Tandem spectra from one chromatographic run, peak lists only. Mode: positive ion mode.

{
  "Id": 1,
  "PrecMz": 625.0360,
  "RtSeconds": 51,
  "masses": [393.9699,455.9889,475.9926,477.9894,540.0057,558.0165,622.0289,623.0317],
  "heights": [2,2,3,4,11,4,100,17]
}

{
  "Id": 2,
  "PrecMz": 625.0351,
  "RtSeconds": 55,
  "masses": [393.9710,475.9930,477.9896,540.0062,558.0153,622.0291,623.0324],
  "heights": [2,3,4,11,4,100,18]
}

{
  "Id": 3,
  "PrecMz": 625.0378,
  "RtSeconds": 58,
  "masses": [393.9714,455.9857,475.9930,477.9885,540.0062,558.0167,622.0287,623.0317],
  "heights": [2,2,3,4,11,4,100,18]
}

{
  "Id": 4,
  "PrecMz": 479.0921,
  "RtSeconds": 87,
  "masses": [139.0379,163.0392,206.9984,242.0343,243.0175,251.0316,255.0145,261.0290,363.0375,381.0463],
  "heights": [100,7,5,5,8,5,6,17,15,15]
}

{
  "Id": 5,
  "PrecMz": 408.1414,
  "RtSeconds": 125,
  "masses": [144.0370,194.0779,195.0861,204.0611,217.0690,223.0650,232.0728,241.0766,287.0657,320.1075],
  "heights": [17,18,19,21,46,13,100,100,12,26]
}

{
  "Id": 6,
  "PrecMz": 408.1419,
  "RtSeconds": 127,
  "masses": [144.0374,166.0463,175.0506,195.0882,204.0618,217.0700,232.0722,241.0767,287.0639,320.1081],
  "heights": [25,25,14,21,18,48,94,100,17,27]
}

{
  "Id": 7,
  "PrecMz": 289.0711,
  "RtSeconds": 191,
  "masses": [121.0293,139.0388,140.0418,151.0385,153.0192,163.0392,205.0502,244.9975,263.0072,289.0711],
  "heights": [4,100,8,6,11,15,7,11,22,5]
}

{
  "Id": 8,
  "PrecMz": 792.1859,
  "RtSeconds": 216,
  "masses": [289.0643,303.0515,304.0536,493.1522,509.1240],
  "heights": [8,26,17,100,18]
}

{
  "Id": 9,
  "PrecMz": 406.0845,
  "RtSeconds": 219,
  "masses": [192.0476,201.0061,219.0166,237.0268,261.0324,303.0499,304.0539,365.0727,377.0199,395.0278],
  "heights": [4,7,12,14,4,100,14,5,11,13]
}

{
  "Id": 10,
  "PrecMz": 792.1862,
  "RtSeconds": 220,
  "masses": [303.0499,304.0555,325.0584,365.0782,383.0867,451.1096,465.1028,491.1068,493.1525,494.1569],
  "heights": [100,21,7,7,19,6,6,26,70,14]
}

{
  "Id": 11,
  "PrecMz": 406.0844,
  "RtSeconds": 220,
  "masses": [161.0126,177.0057,203.0224,219.0187,237.0269,255.0395,303.0502,304.0551,377.0188,395.0271],
  "heights": [5,8,5,19,8,5,100,16,11,9]
}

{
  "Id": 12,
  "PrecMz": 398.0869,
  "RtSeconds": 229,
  "masses": [192.0459,201.0058,203.0229,219.0184,237.0279,287.0553,288.0601,317.0581,361.0267,379.0344],
  "heights": [3,9,4,15,16,100,17,4,18,13]
}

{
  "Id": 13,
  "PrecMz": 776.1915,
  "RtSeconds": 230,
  "masses": [145.0491,287.0542,288.0576,303.0489,383.0832,471.0876,491.1094,493.1534,494.1526,509.1092],
  "heights": [7,100,27,11,24,6,29,78,14,7]
}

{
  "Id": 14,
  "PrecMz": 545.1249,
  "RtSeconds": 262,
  "masses": [119.0489,147.0439,219.0184,237.0282,303.0504,329.0520,347.0616,365.0773,395.0315,491.1068],
  "heights": [13,100,15,19,9,8,11,19,11,17]
}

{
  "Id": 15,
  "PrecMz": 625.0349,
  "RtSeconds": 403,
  "masses": [393.9712,475.9934,477.9884,540.0066,558.0168,622.0291,623.0315],
  "heights": [2,2,4,10,4,100,17]
}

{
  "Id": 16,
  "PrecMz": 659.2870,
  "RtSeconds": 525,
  "masses": [659.2883],
  "heights": [100]
}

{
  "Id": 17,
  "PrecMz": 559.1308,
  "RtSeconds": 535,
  "masses": [223.0647,225.0424,285.0084,287.0120,299.0636,301.0558,357.0712,559.1324],
  "heights": [4,4,3,3,4,5,6,100]
}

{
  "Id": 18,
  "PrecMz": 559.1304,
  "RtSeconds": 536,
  "masses": [224.0664,225.0448,226.0386,285.0083,287.0071,300.0644,301.0561,357.0664,358.0671,559.1301],
  "heights": [3,6,3,3,6,3,3,5,4,100]
}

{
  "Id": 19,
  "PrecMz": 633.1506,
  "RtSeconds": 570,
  "masses": [223.0648,225.0448,285.0114,299.0623,300.0613,355.0687,356.0690,357.0703,361.0257,633.1504],
  "heights": [7,4,4,4,4,5,4,11,4,100]
}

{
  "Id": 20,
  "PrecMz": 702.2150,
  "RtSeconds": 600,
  "masses": [223.0648,225.0439,285.0098,299.0608,300.0640,355.0696,356.0720,357.0688,359.0272,371.0994],
  "heights": [45,23,37,43,21,100,23,24,48,25]
}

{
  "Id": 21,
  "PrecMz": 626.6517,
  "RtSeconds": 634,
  "masses": [456.9940,477.9931,478.9989,540.0087,541.0088,542.0076,622.0303,623.0308,624.0340,625.0336],
  "heights": [6,5,5,5,15,9,5,100,62,8]
}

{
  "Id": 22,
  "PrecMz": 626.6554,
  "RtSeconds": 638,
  "masses": [475.9947,477.9898,478.9915,540.0117,541.0104,542.0124,622.0352,623.0326,624.0333,625.0346],
  "heights": [6,5,8,4,16,9,5,100,76,12]
}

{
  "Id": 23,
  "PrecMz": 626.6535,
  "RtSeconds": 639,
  "masses": [190.9045,351.9594,477.0016,478.9925,541.0095,542.0098,559.0154,623.0319,624.0355,625.0362],
  "heights": [4,4,4,5,15,4,4,100,58,8]
}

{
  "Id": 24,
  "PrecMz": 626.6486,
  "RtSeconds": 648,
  "masses": [476.9937,478.9910,540.0148,541.0112,542.0095,559.0211,622.0296,623.0322,624.0331,625.0381],
  "heights": [4,5,5,13,9,5,5,100,63,7]
}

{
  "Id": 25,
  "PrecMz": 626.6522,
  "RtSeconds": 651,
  "masses": [456.9900,478.9915,540.0019,541.0106,542.0106,559.0159,622.0344,623.0314,624.0346,625.0427],
  "heights": [5,7,5,15,7,7,5,100,70,8]
}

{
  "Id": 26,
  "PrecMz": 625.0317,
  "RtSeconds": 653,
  "masses": [393.9705,475.9924,477.9893,540.0059,558.0158,622.0288,623.0322],
  "heights": [2,3,5,11,4,100,17]
}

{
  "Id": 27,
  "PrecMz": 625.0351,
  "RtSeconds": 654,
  "masses": [393.9708,455.9869,475.9936,477.9899,540.0057,558.0162,622.0292,623.0327],
  "heights": [2,2,2,4,11,4,100,18]
}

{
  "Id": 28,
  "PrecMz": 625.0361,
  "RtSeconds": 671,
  "masses": [393.9711,475.9932,477.9893,540.0063,558.0177,622.0290,623.0316],
  "heights": [2,3,4,10,4,100,17]
}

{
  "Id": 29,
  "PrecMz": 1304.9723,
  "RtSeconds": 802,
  "masses": [622.0229,681.9514,701.9597,702.9603,703.9590,704.9596,705.9622,711.9571,1304.9742],
  "heights": [2,2,100,10,43,5,2,7,12]
}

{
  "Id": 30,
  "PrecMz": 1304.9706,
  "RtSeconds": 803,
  "masses": [282.8830,622.0399,681.9536,701.9614,702.9645,703.9598,704.9699,711.9570,713.9570,1304.9694],
  "heights": [3,2,2,100,18,41,7,5,2,13]
}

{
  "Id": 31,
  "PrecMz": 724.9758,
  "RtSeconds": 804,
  "masses": [582.0283,602.0258,622.0399,681.9523,683.9517,701.9591,702.9643,703.9597,711.9501,713.9589],
  "heights": [5,9,8,8,7,100,12,54,9,8]
}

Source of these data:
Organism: Camellia sinensis
MS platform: maXis
Preparation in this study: Tea brewed in hot water or dry leaves extracted in ethanol-water (FoodOmics protocol); C18 reversed-phase UHPLC, Bruker maXis Impact HD, ESI positive mode, MS and MS/MS.
Brand: Allegro
Strain: White tea
Method: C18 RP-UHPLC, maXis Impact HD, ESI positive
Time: 240 minutes brewing
Material: brewed tea beverage
Extract: ethanol-water (9:1)
Title: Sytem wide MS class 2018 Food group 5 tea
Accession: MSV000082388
